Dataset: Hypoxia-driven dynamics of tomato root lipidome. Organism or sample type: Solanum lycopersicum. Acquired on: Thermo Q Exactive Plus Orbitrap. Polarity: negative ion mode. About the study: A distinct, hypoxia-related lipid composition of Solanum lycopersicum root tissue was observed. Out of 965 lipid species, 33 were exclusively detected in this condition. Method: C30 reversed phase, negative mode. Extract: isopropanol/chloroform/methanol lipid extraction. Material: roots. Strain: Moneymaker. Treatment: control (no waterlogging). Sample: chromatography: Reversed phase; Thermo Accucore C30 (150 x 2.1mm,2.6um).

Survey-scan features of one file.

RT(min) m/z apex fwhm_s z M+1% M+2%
13.73 131.914 2.3e5 22 - - -
13.73 256.906 2.0e5 16 - - -
13.73 201.858 1.9e5 16 - - -
13.73 136.890 1.8e5 16 - - -
13.73 216.879 1.7e5 25 - - -
13.73 112.988 1.6e5 37 - - -
13.73 115.924 1.5e5 21 - - -
13.73 213.910 1.4e5 21 - - -
13.73 221.878 1.4e5 23 - - -
13.73 341.857 1.4e5 18 - - -
13.73 334.855 1.3e5 16 - - -
13.73 342.855 1.3e5 22 - - -
13.73 198.864 1.3e5 14 - - -
13.73 160.990 1.2e5 16 - - -
13.73 128.927 1.2e5 22 - - -
13.73 260.899 1.2e5 16 - - -
13.73 333.856 1.1e5 18 - - -
13.73 187.888 1.0e5 22 - - -
13.73 188.887 9.3e4 23 - - -
13.73 274.896 8.8e4 18 - - -
13.73 116.931 8.6e4 19 - - -
13.73 144.928 7.9e4 11 - - -
13.76 752.524 5.6e5 14 1 44 11
13.76 160.917 2.3e5 21 - - -
13.76 115.959 1.3e5 21 - - -
13.76 160.934 9.0e4 21 - - -
13.76 335.856 8.2e4 16 - - -
13.76 116.969 7.4e4 13 - - -
13.79 597.410 3.1e5 11 1 47 -
13.81 765.550 8.8e4 11 - - -
13.86 585.432 6.0e5 13 1 47 11
13.89 802.640 1.1e5 8 - - -
13.90 100.932 7.5e5 5 - - -
13.90 742.545 8.6e4 4 - - -
13.93 764.546 1.9e5 14 - - -
13.93 113.023 1.1e5 4 - - -
13.94 617.399 1.2e5 12 1 38 -
13.95 756.519 2.0e5 19 1 62 18
13.95 569.436 1.2e5 10 1 39 -
13.98 571.394 6.6e5 12 1 37 8
13.99 100.932 7.2e5 6 - - -
13.99 113.925 1.8e5 12 - - -
14.00 951.490 1.2e5 18 1 57 -
14.00 742.541 1.0e5 8 1 74 -
14.03 116.920 3.4e5 5 - - -
14.09 688.492 2.8e5 8 1 29 10
14.09 767.532 1.8e5 8 1 51 16
14.12 106.848 7.7e4 8 - - -
14.14 146.922 3.4e5 100 - - -
14.14 797.542 2.8e5 10 1 45 11
14.17 112.980 1.4e5 17 - - -
14.17 753.526 8.4e4 8 - - -
14.22 835.535 5.7e5 10 1 39 13
14.22 790.561 3.0e5 14 1 43 14
14.22 112.946 7.7e4 7 - - -
14.24 100.924 1.9e5 13 - - -
14.24 529.531 1.7e5 15 1 36 -
14.24 134.893 9.5e4 9 - - -
14.27 574.532 7.5e5 14 - - -
14.27 851.577 7.4e5 14 1 67 20
14.27 397.369 1.6e5 14 1 29 -
14.29 642.520 1.6e5 12 - - -
14.29 600.521 1.3e5 14 1 43 -
14.29 919.564 1.1e5 14 1 46 -
14.29 687.522 9.4e4 12 - - -
14.32 113.925 5.7e5 14 - - -
14.32 987.626 2.0e5 14 1 53 15
14.32 112.980 1.7e5 19 - - -
14.32 112.945 1.4e5 17 - - -
14.32 216.879 1.2e5 14 - - -
14.32 688.510 1.2e5 9 - - -
14.32 158.968 1.0e5 14 - - -
14.32 122.023 9.9e4 42 - - -
14.32 102.931 9.8e4 14 - - -
14.32 965.555 9.0e4 13 1 65 45
14.32 226.978 8.9e4 11 - - -
14.32 115.879 8.6e4 11 - - -
14.32 158.909 8.6e4 16 - - -
14.35 145.922 8.2e5 16 1 10 -
14.35 133.922 5.2e5 19 1 10 -
14.35 118.923 5.1e5 11 - - -
14.35 114.933 3.9e5 19 - - -
14.35 101.932 3.8e5 17 - - -
14.35 145.930 3.4e5 13 - - -
14.35 134.893 2.8e5 22 - - -
14.35 130.928 2.7e5 14 - - -
14.35 691.483 2.7e5 8 1 39 -
14.35 131.914 1.7e5 19 - - -
14.35 160.978 1.5e5 27 - - -
14.35 786.573 1.4e5 10 1 42 15
14.35 160.917 1.4e5 13 - - -
14.35 118.935 1.4e5 13 - - -
14.35 112.981 1.2e5 10 - - -
14.35 128.927 1.1e5 11 - - -
14.35 224.880 1.1e5 11 - - -
14.35 101.923 1.1e5 14 - - -
14.35 341.857 1.1e5 16 - - -
14.35 671.467 1.1e5 19 1 60 -
14.35 158.967 9.1e4 17 - - -
14.35 218.877 8.0e4 13 - - -
